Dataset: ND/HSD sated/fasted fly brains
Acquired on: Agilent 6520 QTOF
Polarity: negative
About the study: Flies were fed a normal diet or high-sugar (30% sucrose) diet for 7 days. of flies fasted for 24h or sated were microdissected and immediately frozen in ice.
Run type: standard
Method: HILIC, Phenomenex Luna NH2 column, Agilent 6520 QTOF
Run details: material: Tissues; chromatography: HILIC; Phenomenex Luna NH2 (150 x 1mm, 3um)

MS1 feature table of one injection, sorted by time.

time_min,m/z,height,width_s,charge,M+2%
32.80,519.847,8.4e2,63,-,-
32.84,193.054,9.9e2,20,-,-
32.84,205.160,6.1e2,33,-,-
32.89,294.889,1.1e3,37,-,-
32.89,254.903,7.2e2,41,-,-
32.90,318.886,1.3e3,21,-,-
32.92,274.880,1.4e3,127,-,-
32.92,457.831,1.2e3,82,-,-
32.92,579.814,8.0e2,57,-,-
32.92,594.779,7.8e2,12,1,-
32.92,439.876,7.8e2,35,-,-
32.95,270.879,1.5e3,10,-,-
32.95,416.871,8.8e2,36,-,-
32.97,254.908,6.2e2,8,-,-
32.99,227.202,7.4e2,34,-,-
32.99,374.853,6.8e2,16,-,-
33.02,314.904,9.8e2,13,-,-
33.02,152.931,9.5e2,27,-,-
33.02,129.091,6.4e2,59,-,-
33.04,287.911,7.3e2,32,-,-
33.05,177.042,1.1e3,17,-,-
33.07,247.049,1.1e3,72,-,-
33.09,1030.006,9.9e2,14,-,-
33.09,330.913,6.2e2,18,-,-
33.10,257.926,1.0e3,15,-,-
33.10,435.082,7.9e2,25,-,-
33.12,285.047,1.1e3,47,-,-
33.12,209.934,8.2e2,7,-,-
33.12,199.170,7.6e2,44,-,-
33.12,399.863,7.3e2,6,-,-
33.12,577.818,6.7e2,51,-,-
33.14,253.021,7.7e2,23,-,-
33.14,379.909,6.2e2,38,-,-
33.15,283.265,1.3e3,54,-,-
33.15,272.880,6.9e2,52,-,-
33.15,439.879,6.3e2,29,-,-
33.17,413.823,7.2e2,13,-,-
33.20,477.838,6.9e2,14,-,-
33.20,176.929,6.3e2,7,-,-
33.24,577.823,6.2e2,11,-,-
33.25,356.995,9.8e2,68,-,-
33.25,500.835,8.7e2,6,-,-
33.25,294.890,8.4e2,15,-,-
33.27,399.864,8.6e2,10,-,-
33.27,260.917,7.3e2,9,-,-
33.28,312.909,1.2e3,15,-,-
33.30,176.928,7.2e2,11,-,-
33.30,174.058,6.4e2,16,-,-
33.32,233.046,1.1e3,35,-,-
33.33,578.814,1.5e3,53,-,-
33.33,193.055,1.0e3,12,-,-
33.33,354.854,7.9e2,64,-,-
33.35,293.891,9.3e2,59,-,-
33.37,208.072,1.5e3,21,-,-
33.37,150.936,1.3e3,80,-,-
33.37,212.917,6.6e2,20,-,-
33.38,265.147,1.6e3,32,-,-
33.38,259.919,7.9e2,14,-,-
33.42,552.818,9.0e2,77,-,-
33.43,193.052,1.3e3,9,-,-
33.43,594.775,7.8e2,39,-,-
33.43,374.850,6.6e2,27,-,-
33.45,318.888,1.1e3,72,-,-
33.45,177.041,7.9e2,7,-,-
33.45,209.068,7.4e2,31,-,-
33.47,455.834,1.0e3,46,-,-
33.47,330.916,7.4e2,20,-,-
33.47,1042.040,6.4e2,163,-,-
33.48,500.839,9.5e2,24,-,-
33.48,415.875,6.2e2,11,-,-
33.50,234.922,1.6e3,61,-,-
33.50,413.827,6.1e2,14,-,-
33.53,235.182,1.0e3,81,-,-
33.55,196.903,7.7e2,27,-,-
33.57,283.263,1.0e3,13,-,-
33.57,265.151,1.0e3,6,-,-
33.57,580.812,6.1e2,90,-,-
33.58,435.083,9.6e2,17,-,-
33.60,358.878,9.7e2,93,-,-
33.60,176.932,6.6e2,20,-,-
33.62,430.830,7.9e2,13,-,-
33.62,579.811,6.2e2,22,-,-
33.63,380.904,8.6e2,30,-,-
33.63,430.837,6.7e2,7,-,-
33.65,265.147,1.3e3,54,-,-
33.65,152.932,1.1e3,19,-,-
33.65,254.907,9.6e2,19,-,-
33.65,114.926,7.3e2,39,-,-
33.67,257.925,1.2e3,26,-,-
33.67,577.820,6.5e2,32,-,-
33.67,165.020,6.5e2,15,-,-
33.68,270.881,1.9e3,66,-,-
33.68,199.172,8.3e2,10,-,-
33.68,330.916,6.1e2,24,-,-
33.70,234.925,1.3e3,9,-,-
33.70,214.911,7.6e2,13,-,-
33.72,283.261,1.1e3,8,-,-
33.72,259.920,8.0e2,22,-,-
33.72,212.074,8.0e2,70,-,-
33.72,439.878,6.3e2,9,-,-
33.73,138.942,6.9e2,16,-,-
33.75,415.874,7.9e2,69,-,-
33.75,314.904,7.6e2,26,-,-
33.75,458.827,7.0e2,25,-,-
33.75,520.844,6.7e2,10,-,-
33.77,209.933,8.9e2,17,-,-
33.78,134.974,8.6e2,14,-,-
33.80,247.043,1.2e3,8,-,-
33.80,430.835,7.3e2,11,-,-
33.80,254.904,6.1e2,9,-,-
33.82,199.169,6.9e2,37,-,-
33.83,594.776,7.4e2,42,-,-
33.85,120.039,9.0e2,47,-,-
33.88,176.929,6.6e2,23,-,-
33.88,311.903,6.3e2,17,-,-
33.92,1031.987,6.4e2,6,-,-
33.92,416.872,6.1e2,17,-,-
33.93,310.901,1.7e3,169,-,-
33.93,455.835,6.4e2,38,-,-
33.95,364.889,9.3e2,35,-,-
33.95,174.058,6.2e2,26,-,-
33.98,209.067,7.2e2,16,-,-
34.00,318.885,8.5e2,10,-,-
34.02,177.040,9.9e2,28,-,-
34.03,192.903,1.6e3,44,-,-
34.05,152.933,6.6e2,38,-,-
34.07,212.913,6.6e2,11,-,-
34.08,417.075,6.2e2,18,-,-
34.10,1015.983,9.1e2,73,-,-
34.12,234.923,1.7e3,42,-,-
34.13,330.914,7.3e2,12,-,-
34.13,212.916,7.3e2,11,-,-
34.17,227.201,7.2e2,56,-,-
34.17,579.819,6.3e2,20,-,-
34.18,196.904,8.4e2,9,-,-
34.18,435.080,7.0e2,21,-,-
34.20,287.911,9.0e2,26,-,-
34.20,138.939,8.3e2,65,-,-
34.20,294.891,8.0e2,22,-,-
34.20,152.929,6.5e2,9,-,-
34.23,293.892,9.4e2,19,-,-
34.25,283.264,1.3e3,65,-,-
34.27,247.049,1.1e3,33,-,-
34.27,318.885,8.4e2,10,-,-
34.27,205.162,6.0e2,28,-,-
34.28,208.070,1.8e3,237,-,-
34.30,233.046,1.4e3,107,-,-
34.30,285.099,1.4e3,13,-,-
34.32,430.829,6.0e2,7,-,-
34.33,983.995,1.1e3,126,-,-
34.33,312.986,6.5e2,20,-,-
34.35,358.877,8.8e2,31,-,-
34.35,209.066,8.0e2,12,-,-
34.37,253.020,9.8e2,64,-,-
34.37,517.846,6.5e2,13,-,-
34.37,311.908,6.2e2,12,-,-
34.38,194.939,1.6e3,86,-,-
34.38,1000.934,1.5e3,8,-,-
34.40,578.819,1.1e3,14,-,-
34.40,477.839,7.2e2,30,-,-
34.42,257.925,1.2e3,38,-,-
34.42,285.049,1.0e3,9,-,-
34.42,247.047,9.1e2,13,-,-
34.42,259.923,7.8e2,12,-,-
34.42,121.030,7.3e2,23,-,-
34.43,272.883,8.8e2,7,-,-
34.43,177.039,8.5e2,20,-,-
34.45,259.921,8.1e2,31,-,-
34.45,212.912,6.5e2,11,-,-
34.45,330.917,6.4e2,17,-,-
34.47,209.934,7.3e2,25,-,-
34.50,312.906,1.5e3,25,-,-
34.50,192.904,1.4e3,32,-,-
34.50,214.913,1.2e3,7,-,-
34.50,318.887,8.0e2,34,-,-
34.52,196.903,8.3e2,7,-,-
34.52,458.829,8.1e2,39,-,-
34.52,114.927,7.8e2,15,-,-
34.52,227.201,7.7e2,26,-,-
34.52,380.899,7.6e2,8,-,-
34.53,364.889,8.0e2,71,-,-
34.55,176.930,7.7e2,42,-,-
34.57,578.815,1.1e3,71,-,-
34.57,247.051,1.0e3,32,-,-
34.57,285.046,9.1e2,10,-,-
34.57,691.978,8.9e2,43,-,-
34.58,435.083,9.1e2,12,-,-
34.60,358.877,6.5e2,14,-,-
34.60,212.916,6.0e2,16,-,-
34.62,457.831,8.9e2,35,-,-
34.67,212.911,8.0e2,13,-,-
34.68,235.181,8.0e2,31,-,-
34.70,1015.988,7.3e2,17,-,-
34.72,1030.012,1.0e3,109,-,-
34.72,214.910,8.2e2,13,-,-
34.72,1031.980,6.3e2,11,-,-
34.73,120.038,8.5e2,28,-,-
34.75,253.020,6.8e2,5,-,-
34.77,212.075,7.5e2,36,-,-
34.77,536.809,7.4e2,10,-,-
